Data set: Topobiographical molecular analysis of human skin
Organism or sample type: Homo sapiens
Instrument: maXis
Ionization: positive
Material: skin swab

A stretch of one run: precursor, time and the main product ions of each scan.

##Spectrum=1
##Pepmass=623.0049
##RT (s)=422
"m/z","интенсивность"
"105.030","18"
"163.075","100"
"164.078","19"
"221.117","23"
"222.116","12"
"337.104","23"
"365.135","13"
"369.130","33"
"607.253","15"
"608.255","13"
END

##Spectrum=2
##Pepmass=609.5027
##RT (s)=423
"m/z","интенсивность"
"105.035","59"
"133.085","48"
"163.075","100"
"317.709","52"
"365.142","54"
"377.222","38"
"395.365","96"
"396.371","54"
"600.934","40"
"603.396","40"
END

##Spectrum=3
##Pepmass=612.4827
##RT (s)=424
"m/z","интенсивность"
"337.104","17"
"395.363","38"
"396.371","22"
"601.426","25"
"601.922","24"
"603.889","15"
"609.436","100"
"609.936","82"
"610.443","43"
"610.938","23"
END

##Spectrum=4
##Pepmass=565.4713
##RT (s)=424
"m/z","интенсивность"
"133.085","26"
"144.081","14"
"177.111","12"
"457.314","15"
"556.898","100"
"557.402","71"
"557.898","48"
"558.395","14"
"559.373","37"
"559.882","23"
END

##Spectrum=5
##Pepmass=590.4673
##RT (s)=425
"m/z","интенсивность"
"133.087","22"
"199.119","24"
"337.103","31"
"411.364","16"
"578.910","33"
"581.384","22"
"587.424","81"
"587.927","100"
"588.423","39"
"588.923","19"
END

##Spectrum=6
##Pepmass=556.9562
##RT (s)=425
"m/z","интенсивность"
"133.086","83"
"155.105","68"
"177.111","85"
"221.138","100"
"303.151","80"
"336.768","68"
"371.777","68"
"553.864","95"
"554.884","71"
"555.369","80"
END

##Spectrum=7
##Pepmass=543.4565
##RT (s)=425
"m/z","интенсивность"
"133.086","24"
"177.111","10"
"333.184","9"
"337.103","11"
"534.883","100"
"535.385","53"
"535.886","32"
"536.389","8"
"537.362","41"
"537.863","24"
END

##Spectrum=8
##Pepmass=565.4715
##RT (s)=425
"m/z","интенсивность"
"102.064","25"
"133.085","26"
"144.076","18"
"177.110","19"
"337.100","22"
"511.384","16"
"556.899","100"
"557.397","59"
"559.378","31"
"559.877","40"
END

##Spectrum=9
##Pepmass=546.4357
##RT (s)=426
"m/z","интенсивность"
"133.087","12"
"337.102","13"
"534.885","39"
"535.384","31"
"535.888","14"
"537.361","28"
"543.396","100"
"543.899","84"
"544.400","45"
"544.900","13"
END

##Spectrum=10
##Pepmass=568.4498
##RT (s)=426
"m/z","интенсивность"
"133.085","13"
"327.763","14"
"458.785","16"
"557.396","25"
"559.375","20"
"560.381","15"
"565.408","100"
"565.914","79"
"566.413","26"
"566.899","14"
END

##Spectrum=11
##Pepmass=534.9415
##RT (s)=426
"m/z","интенсивность"
"133.086","100"
"177.112","91"
"197.228","58"
"252.166","77"
"285.282","72"
"428.268","68"
"436.773","61"
"526.373","58"
"526.866","59"
"531.848","51"
END

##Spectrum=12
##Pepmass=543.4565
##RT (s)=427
"m/z","интенсивность"
"133.086","29"
"177.112","19"
"337.102","19"
"525.377","16"
"527.372","13"
"534.885","100"
"535.385","38"
"535.882","26"
"537.362","44"
"537.858","27"
END

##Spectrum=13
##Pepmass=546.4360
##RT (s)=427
"m/z","интенсивность"
"133.086","29"
"333.188","36"
"337.102","34"
"534.881","56"
"535.382","46"
"535.885","29"
"537.861","38"
"543.401","100"
"543.905","75"
"544.399","51"
END

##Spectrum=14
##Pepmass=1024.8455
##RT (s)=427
"m/z","интенсивность"
"109.059","71"
"159.119","71"
"185.025","74"
"397.229","71"
"422.927","77"
"425.088","74"
"489.336","71"
"645.294","71"
"1008.693","100"
"1022.812","74"
END

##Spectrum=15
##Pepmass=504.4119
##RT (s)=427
"m/z","интенсивность"
"133.085","28"
"243.148","11"
"254.138","15"
"395.224","21"
"493.335","62"
"493.835","35"
"501.377","11"
"501.847","91"
"502.349","100"
"502.849","51"
END

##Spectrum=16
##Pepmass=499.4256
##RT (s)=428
"m/z","интенсивность"
"133.085","9"
"285.278","6"
"392.750","12"
"490.857","100"
"491.359","59"
"491.861","20"
"492.360","6"
"493.337","42"
"493.836","27"
"494.336","7"
END

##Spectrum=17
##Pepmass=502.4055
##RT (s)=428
"m/z","интенсивность"
"133.086","20"
"490.857","88"
"491.359","87"
"491.861","35"
"493.336","92"
"493.838","48"
"494.338","20"
"499.369","100"
"499.873","81"
"500.374","44"
END

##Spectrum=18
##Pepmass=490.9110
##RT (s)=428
"m/z","интенсивность"
"133.086","47"
"177.110","82"
"199.125","38"
"243.147","61"
"329.310","52"
"384.234","100"
"384.742","48"
"392.747","69"
"482.341","57"
"482.847","52"
END

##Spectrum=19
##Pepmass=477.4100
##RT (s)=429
"m/z","интенсивность"
"133.086","7"
"362.220","9"
"370.735","8"
"373.212","6"
"460.332","7"
"468.845","100"
"469.346","50"
"469.847","16"
"471.322","44"
"471.825","18"
END

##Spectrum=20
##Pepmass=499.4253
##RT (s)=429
"m/z","интенсивность"
"133.087","21"
"221.141","10"
"232.126","9"
"384.237","10"
"490.857","100"
"491.362","67"
"491.863","21"
"492.358","12"
"493.335","36"
"493.838","32"
END

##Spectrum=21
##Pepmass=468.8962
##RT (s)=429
"m/z","интенсивность"
"133.085","32"
"177.110","39"
"221.138","34"
"243.152","32"
"285.281","40"
"362.222","100"
"370.736","34"
"460.329","59"
"460.836","31"
"467.339","31"
END

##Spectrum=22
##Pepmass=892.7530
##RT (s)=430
"m/z","интенсивность"
"117.092","18"
"133.085","32"
"177.108","18"
"221.141","19"
"265.167","21"
"309.187","14"
"329.299","15"
"397.237","15"
"875.636","100"
"876.631","22"
END

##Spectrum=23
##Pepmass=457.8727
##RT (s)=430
"m/z","интенсивность"
"133.084","16"
"351.199","22"
"446.831","40"
"447.333","35"
"447.833","11"
"449.309","100"
"449.811","34"
"450.313","11"
"455.346","17"
"455.848","17"
END

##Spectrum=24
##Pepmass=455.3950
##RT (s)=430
"m/z","интенсивность"
"221.136","7"
"333.187","7"
"340.210","11"
"351.202","18"
"438.318","11"
"446.832","100"
"447.332","50"
"447.833","14"
"449.310","67"
"449.809","26"
END

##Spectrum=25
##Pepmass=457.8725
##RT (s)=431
"m/z","интенсивность"
"232.131","22"
"348.726","20"
"439.360","29"
"446.828","49"
"447.335","54"
"447.833","19"
"449.310","100"
"449.811","46"
"455.350","19"
"456.357","21"
END

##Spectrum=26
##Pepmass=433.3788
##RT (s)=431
"m/z","интенсивность"
"133.085","34"
"318.196","23"
"329.185","27"
"416.307","19"
"424.819","79"
"425.318","42"
"425.818","17"
"427.297","100"
"427.799","58"
"428.299","27"
END

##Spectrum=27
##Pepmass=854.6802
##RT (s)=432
"m/z","интенсивность"
"163.071","27"
"231.175","26"
"294.248","27"
"329.215","28"
"359.332","26"
"527.114","28"
"675.451","27"
"839.522","35"
"850.633","100"
"851.641","61"
END

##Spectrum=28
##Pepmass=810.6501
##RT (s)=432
"m/z","интенсивность"
"159.117","13"
"229.145","12"
"398.246","17"
"421.224","13"
"549.387","12"
"789.578","13"
"806.608","47"
"807.614","100"
"808.556","19"
"808.600","27"
END

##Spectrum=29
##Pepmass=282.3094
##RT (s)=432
"m/z","интенсивность"
"111.079","40"
"121.101","27"
"123.117","29"
"125.095","29"
"128.106","29"
"135.118","32"
"149.131","27"
"163.149","31"
"247.241","100"
"265.252","86"
END

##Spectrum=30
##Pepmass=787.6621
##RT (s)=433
"m/z","интенсивность"
"133.085","85"
"177.110","67"
"178.115","80"
"219.124","46"
"221.140","100"
"265.163","74"
"285.281","56"
"309.189","89"
"329.306","46"
"591.356","91"
END

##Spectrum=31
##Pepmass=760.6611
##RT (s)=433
"m/z","интенсивность"
"133.085","23"
"177.112","16"
"221.138","15"
"265.163","13"
"285.278","13"
"329.303","14"
"353.218","9"
"743.549","100"
"744.555","39"
"745.560","11"
END

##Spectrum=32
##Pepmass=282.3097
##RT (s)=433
"m/z","интенсивность"
"109.101","24"
"111.080","26"
"111.117","24"
"121.101","25"
"128.107","25"
"149.132","32"
"163.148","23"
"191.180","20"
"247.242","100"
"265.251","73"
END

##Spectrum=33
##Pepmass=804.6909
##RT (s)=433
"m/z","интенсивность"
"133.086","23"
"177.113","26"
"265.168","20"
"309.190","25"
"329.302","17"
"355.071","17"
"787.576","100"
"788.581","43"
"789.586","17"
"801.496","18"
END

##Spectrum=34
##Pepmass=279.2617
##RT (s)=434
"m/z","интенсивность"
"95.085","20"
"97.099","33"
"109.100","31"
"125.131","20"
"135.115","24"
"156.141","22"
"165.161","23"
"177.164","29"
"247.239","65"
"265.253","100"
END

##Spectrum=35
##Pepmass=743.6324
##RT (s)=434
"m/z","интенсивность"
"133.085","100"
"177.110","87"
"221.137","69"
"241.250","39"
"265.166","60"
"285.275","94"
"309.187","55"
"329.306","73"
"371.226","43"
"547.327","49"
END

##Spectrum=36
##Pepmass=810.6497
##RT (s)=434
"m/z","интенсивность"
"155.105","51"
"187.091","58"
"235.131","65"
"243.211","53"
"337.100","100"
"453.289","70"
"573.320","60"
"587.247","53"
"643.376","56"
"806.607","93"
END

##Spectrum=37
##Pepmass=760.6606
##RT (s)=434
"m/z","интенсивность"
"133.086","14"
"175.092","16"
"177.112","19"
"221.137","24"
"241.248","18"
"285.276","32"
"353.213","15"
"743.548","100"
"744.547","63"
"757.471","19"
END

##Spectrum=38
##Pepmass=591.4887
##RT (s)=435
"m/z","интенсивность"
"109.099","5"
"146.112","5"
"211.152","5"
"245.137","6"
"313.203","5"
"411.360","100"
"412.366","46"
"413.370","7"
"429.374","14"
"430.381","7"
END

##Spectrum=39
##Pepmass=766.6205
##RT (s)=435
"m/z","интенсивность"
"111.053","51"
"133.106","53"
"286.281","51"
"307.204","53"
"336.185","60"
"365.140","62"
"449.305","100"
"539.367","55"
"586.366","51"
"762.581","66"
END

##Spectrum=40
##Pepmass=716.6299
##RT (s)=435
"m/z","интенсивность"
"133.085","24"
"177.111","24"
"221.137","9"
"285.276","18"
"309.189","8"
"329.304","13"
"503.303","8"
"699.526","100"
"700.531","33"
"701.532","14"
END

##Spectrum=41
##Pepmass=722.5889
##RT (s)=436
"m/z","интенсивность"
"177.125","30"
"201.161","24"
"214.149","24"
"301.207","28"
"701.534","23"
"718.560","100"
"719.432","31"
"719.547","50"
"719.607","32"
"720.438","28"
END

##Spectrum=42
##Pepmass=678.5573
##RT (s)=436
"m/z","интенсивность"
"337.104","62"
"338.108","14"
"365.136","100"
"366.137","36"
"367.139","5"
"674.532","4"
"675.537","6"
END

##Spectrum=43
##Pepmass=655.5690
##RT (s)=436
"m/z","интенсивность"
"133.086","100"
"177.112","93"
"221.137","35"
"265.166","55"
"285.277","79"
"329.302","55"
"337.104","79"
"338.105","60"
"353.210","36"
"371.227","37"
END

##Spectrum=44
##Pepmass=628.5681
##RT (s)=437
"m/z","интенсивность"
"133.085","13"
"177.112","8"
"221.139","9"
"285.279","18"
"309.188","6"
"329.305","8"
"415.251","14"
"611.474","100"
"612.473","29"
"613.481","12"
END

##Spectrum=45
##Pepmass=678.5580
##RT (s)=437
"m/z","интенсивность"
"337.105","51"
"338.109","16"
"365.135","100"
"366.139","22"
"674.527","3"
"675.534","9"
"676.530","6"
END

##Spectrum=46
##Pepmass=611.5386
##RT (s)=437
"m/z","интенсивность"
"133.084","98"
"177.112","100"
"221.136","33"
"242.255","26"
"265.164","49"
"285.278","52"
"327.204","40"
"329.305","41"
"415.254","42"
"567.450","25"
END

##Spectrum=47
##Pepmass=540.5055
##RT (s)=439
"m/z","интенсивность"
"133.085","11"
"177.112","12"
"221.137","6"
"285.279","10"
"327.200","20"
"328.202","5"
"329.305","12"
"523.420","100"
"524.422","30"
"525.427","7"
END

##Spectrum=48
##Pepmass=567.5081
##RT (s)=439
"m/z","интенсивность"
"133.085","57"
"177.111","68"
"197.223","41"
"221.138","53"
"241.251","35"
"242.254","28"
"285.279","62"
"327.200","41"
"329.304","29"
"371.228","100"
END

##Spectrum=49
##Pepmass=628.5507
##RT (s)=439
"m/z","интенсивность"
"105.071","35"
"165.093","35"
"309.191","39"
"426.336","42"
"438.347","35"
"447.378","35"
"510.738","35"
"611.474","100"
"612.473","71"
"613.487","52"
END

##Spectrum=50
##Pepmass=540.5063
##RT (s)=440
"m/z","интенсивность"
"133.086","14"
"177.112","10"
"221.138","5"
"265.163","3"
"285.278","9"
"327.203","16"
"329.305","8"
"523.421","100"
"524.424","25"
"525.425","7"
END

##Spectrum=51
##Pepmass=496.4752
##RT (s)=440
"m/z","интенсивность"
"133.085","11"
"177.113","11"
"221.138","5"
"283.175","23"
"284.179","5"
"285.279","12"
"329.304","7"
"479.395","100"
"480.399","31"
"481.399","6"
END

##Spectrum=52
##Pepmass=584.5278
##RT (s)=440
"m/z","интенсивность"
"133.086","33"
"192.175","15"
"221.132","24"
"285.280","16"
"322.225","18"
"329.311","22"
"371.231","23"
"567.445","100"
"568.451","36"
"569.442","15"
END

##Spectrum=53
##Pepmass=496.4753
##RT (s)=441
"m/z","интенсивность"
"133.086","14"
"177.112","10"
"221.137","4"
"241.252","3"
"283.175","18"
"285.278","11"
"329.305","5"
"479.395","100"
"480.397","25"
"481.400","5"
END

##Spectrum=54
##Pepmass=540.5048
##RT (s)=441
"m/z","интенсивность"
"133.085","26"
"177.112","19"
"241.253","9"
"265.166","7"
"285.277","12"
"327.200","24"
"329.303","13"
"330.306","7"
"523.419","100"
"524.423","42"
END

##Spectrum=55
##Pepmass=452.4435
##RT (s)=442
"m/z","интенсивность"
"133.084","13"
"177.112","9"
"221.139","4"
"239.149","33"
"241.251","5"
"285.278","8"
"329.304","4"
"435.367","100"
"436.370","31"
"437.376","5"
END

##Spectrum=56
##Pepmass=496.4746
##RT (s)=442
"m/z","интенсивность"
"133.086","18"
"177.112","10"
"221.138","7"
"283.177","14"
"284.181","5"
"285.276","10"
"435.369","6"
"479.394","100"
"480.398","20"
"481.395","5"
END

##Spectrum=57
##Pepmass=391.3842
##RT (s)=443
"m/z","интенсивность"
"89.056","9"
"133.086","90"
"141.162","14"
"151.097","21"
"177.110","23"
"195.122","100"
"196.128","15"
"197.224","18"
"285.282","12"
"286.289","16"
END

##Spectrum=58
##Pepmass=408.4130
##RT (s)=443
"m/z","интенсивность"
"133.086","17"
"151.096","3"
"177.112","10"
"195.122","35"
"196.125","6"
"285.279","6"
"391.342","100"
"392.345","24"
"393.347","4"
END

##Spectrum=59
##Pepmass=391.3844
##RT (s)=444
"m/z","интенсивность"
"133.086","53"
"134.087","8"
"151.094","17"
"177.115","19"
"195.123","100"
"197.227","11"
"285.277","12"
"286.280","12"
"347.315","12"
"377.319","14"
END

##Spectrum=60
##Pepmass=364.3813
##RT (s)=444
"m/z","интенсивность"
"107.071","5"
"133.086","28"
"141.163","5"
"151.096","100"
"152.099","7"
"243.095","5"
"285.281","6"
"286.283","7"
"347.316","64"
"348.318","24"
END
